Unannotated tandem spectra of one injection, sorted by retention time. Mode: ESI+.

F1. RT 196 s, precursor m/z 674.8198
116.069 = 1208,
167.081 = 644,
198.125 = 488,
213.123 = 9999,
214.124 = 1809,
323.175 = 958,
399.125 = 676,
406.211 = 782,
424.223 = 1507,
438.238 = 482,
452.179 = 507,
456.714 = 488,
488.199 = 1045,
585.239 = 613,
621.340 = 619,
649.323 = 1289

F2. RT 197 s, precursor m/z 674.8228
70.067 = 410,
116.069 = 593,
199.109 = 398,
213.123 = 9999,
214.127 = 949,
226.118 = 727,
268.127 = 407,
292.123 = 314,
309.157 = 398,
323.173 = 744,
327.170 = 381,
399.129 = 366,
406.208 = 413,
421.211 = 327,
424.188 = 401,
424.220 = 1006,
438.235 = 558,
488.197 = 1157,
489.201 = 301,
538.302 = 375,
552.284 = 340,
585.254 = 388,
649.333 = 965,
650.326 = 356

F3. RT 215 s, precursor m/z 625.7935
393.972 = 379,
475.992 = 304,
477.994 = 437,
535.760 = 795,
536.264 = 457,
540.005 = 1254,
541.007 = 812,
558.019 = 397,
559.019 = 368,
616.787 = 1968,
617.290 = 1406,
617.791 = 347,
622.029 = 6005,
623.032 = 9999,
624.033 = 1501

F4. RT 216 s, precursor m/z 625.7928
393.972 = 377,
477.991 = 562,
540.005 = 976,
541.010 = 1115,
558.016 = 483,
616.788 = 418,
622.030 = 5698,
623.032 = 9999,
624.033 = 1373

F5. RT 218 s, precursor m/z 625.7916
455.987 = 348,
457.206 = 1095,
457.707 = 502,
477.989 = 439,
535.761 = 3008,
536.260 = 1532,
536.764 = 749,
540.006 = 1092,
541.012 = 687,
544.766 = 347,
559.014 = 320,
592.385 = 484,
610.395 = 355,
616.787 = 685,
617.291 = 427,
622.029 = 5703,
623.032 = 9999,
624.033 = 1677,
625.788 = 656

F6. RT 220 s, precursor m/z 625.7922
393.971 = 358,
455.988 = 315,
475.993 = 344,
477.990 = 402,
535.760 = 731,
536.262 = 467,
540.006 = 1003,
541.007 = 900,
558.019 = 317,
622.028 = 5981,
623.031 = 9999,
624.034 = 1608

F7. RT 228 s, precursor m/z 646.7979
85.030 = 1032,
127.040 = 651,
135.081 = 4880,
136.085 = 704,
145.050 = 1220,
149.095 = 2106,
161.129 = 874,
163.061 = 1495,
255.212 = 1155,
273.220 = 1666,
395.298 = 710,
412.324 = 2123,
435.276 = 1372,
443.318 = 1888,
457.207 = 9999,
457.708 = 4421,
458.208 = 1372,
503.235 = 686,
506.744 = 1126,
512.240 = 2990,
512.747 = 1771,
518.242 = 1044,
526.755 = 2534,
527.258 = 3642,
527.754 = 1225,
542.258 = 1947,
542.760 = 1085,
547.768 = 1144,
556.766 = 3759,
557.262 = 1637,
557.338 = 627,
557.774 = 1548,
574.368 = 1460,
575.374 = 856,
605.375 = 1097,
644.003 = 845

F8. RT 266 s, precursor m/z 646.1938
333.063 = 3713,
334.067 = 662,
335.060 = 345,
336.121 = 9999,
337.121 = 1061

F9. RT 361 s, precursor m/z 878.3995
308.126 = 9999,
309.129 = 1883,
326.136 = 1503,
456.691 = 379,
593.263 = 379

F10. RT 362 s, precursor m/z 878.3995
308.126 = 9999,
309.129 = 1841,
326.136 = 1445,
593.263 = 352

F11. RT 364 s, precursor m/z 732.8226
286.147 = 458,
298.145 = 493,
305.118 = 1057,
314.122 = 1434,
323.124 = 550,
348.113 = 847,
447.685 = 9999,
448.188 = 6161,
448.690 = 2337,
449.193 = 438,
449.687 = 376,
456.693 = 5507,
457.194 = 3518,
457.697 = 1019,
458.200 = 414,
468.201 = 381,
590.251 = 1062,
590.758 = 810,
591.260 = 322

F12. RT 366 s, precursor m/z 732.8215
213.055 = 341,
286.143 = 845,
298.143 = 624,
305.117 = 2827,
308.129 = 396,
314.121 = 1859,
323.126 = 469,
330.103 = 309,
348.110 = 1122,
447.686 = 9999,
448.189 = 5834,
448.689 = 1958,
449.189 = 512,
456.691 = 1546,
457.192 = 871

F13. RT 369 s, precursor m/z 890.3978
308.126 = 9999,
309.129 = 2020,
320.126 = 6611,
321.129 = 1468,
326.135 = 374

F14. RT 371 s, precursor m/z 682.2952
216.076 = 1523,
217.081 = 348,
308.124 = 514,
397.163 = 9999,
398.166 = 2425

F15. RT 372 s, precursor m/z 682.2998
216.076 = 1671,
308.127 = 688,
397.163 = 9999,
398.166 = 2568,
399.171 = 339

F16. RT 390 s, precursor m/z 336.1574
334.140 = 2829,
336.157 = 9999

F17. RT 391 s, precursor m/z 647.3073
334.142 = 9999,
335.145 = 2052,
336.157 = 2372,
337.105 = 415,
337.161 = 488,
352.152 = 619

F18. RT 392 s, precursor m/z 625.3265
112.076 = 1110,
169.065 = 481,
197.060 = 329,
199.075 = 582,
227.070 = 5161,
228.074 = 732,
312.160 = 9999,
313.163 = 2010,
314.170 = 415,
540.005 = 410,
622.029 = 3488,
623.032 = 890

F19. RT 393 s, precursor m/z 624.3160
112.076 = 760,
169.064 = 359,
199.075 = 421,
227.070 = 3581,
228.074 = 586,
312.160 = 6821,
313.163 = 1323,
477.989 = 350,
540.006 = 934,
558.016 = 347,
622.029 = 9999

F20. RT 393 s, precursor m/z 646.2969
334.142 = 9999,
335.145 = 2203,
336.157 = 1567,
337.161 = 324,
352.152 = 554

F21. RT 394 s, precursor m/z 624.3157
112.076 = 1267,
169.065 = 649,
197.060 = 369,
199.075 = 595,
227.070 = 5751,
228.073 = 858,
312.160 = 9999,
313.163 = 2009,
314.168 = 346,
477.989 = 323,
540.005 = 787,
558.016 = 300,
622.029 = 7582

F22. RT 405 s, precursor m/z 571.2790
124.999 = 356,
135.044 = 412,
184.073 = 9999,
185.077 = 554,
201.055 = 2888,
202.060 = 303,
286.144 = 4045,
287.148 = 937,
313.276 = 737

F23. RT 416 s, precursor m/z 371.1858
103.054 = 711,
105.068 = 825,
118.039 = 732,
121.065 = 445,
124.049 = 651,
131.047 = 792,
133.065 = 3027,
134.071 = 635,
135.044 = 2649,
135.079 = 743,
137.059 = 478,
150.067 = 2224,
151.076 = 732,
161.058 = 1296,
162.069 = 673,
163.072 = 760,
165.092 = 4248,
178.100 = 1226,
193.085 = 9999,
194.091 = 906,
330.205 = 2203

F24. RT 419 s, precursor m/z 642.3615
122.061 = 725,
134.058 = 347,
140.069 = 901,
152.071 = 1272,
188.092 = 3693,
189.094 = 308,
206.104 = 984,
220.041 = 782,
294.074 = 1263,
339.289 = 9999,
340.293 = 2362,
540.309 = 1182,
541.313 = 312,
558.320 = 4182,
559.320 = 1089,
588.326 = 547,
606.343 = 475,
607.344 = 303

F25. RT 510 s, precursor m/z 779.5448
184.075 = 1632,
779.551 = 9999

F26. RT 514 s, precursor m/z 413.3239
135.043 = 2036,
136.050 = 348,
161.060 = 348,
337.201 = 895,
413.325 = 9999

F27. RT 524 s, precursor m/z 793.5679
184.074 = 559,
185.073 = 175,
793.564 = 9999

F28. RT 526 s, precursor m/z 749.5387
184.074 = 177,
749.539 = 9999

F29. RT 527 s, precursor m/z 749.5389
575.501 = 223,
749.538 = 9999

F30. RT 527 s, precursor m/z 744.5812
89.061 = 9340,
133.087 = 4123,
169.197 = 9076,
177.109 = 9999,
221.140 = 3684,
257.249 = 8466,
301.274 = 5746,
744.584 = 7939

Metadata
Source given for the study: food metagenome
Instrument: maXis
Preparation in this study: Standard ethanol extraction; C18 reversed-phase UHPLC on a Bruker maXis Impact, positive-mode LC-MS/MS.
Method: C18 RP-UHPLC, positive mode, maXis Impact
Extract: ethanol
Study: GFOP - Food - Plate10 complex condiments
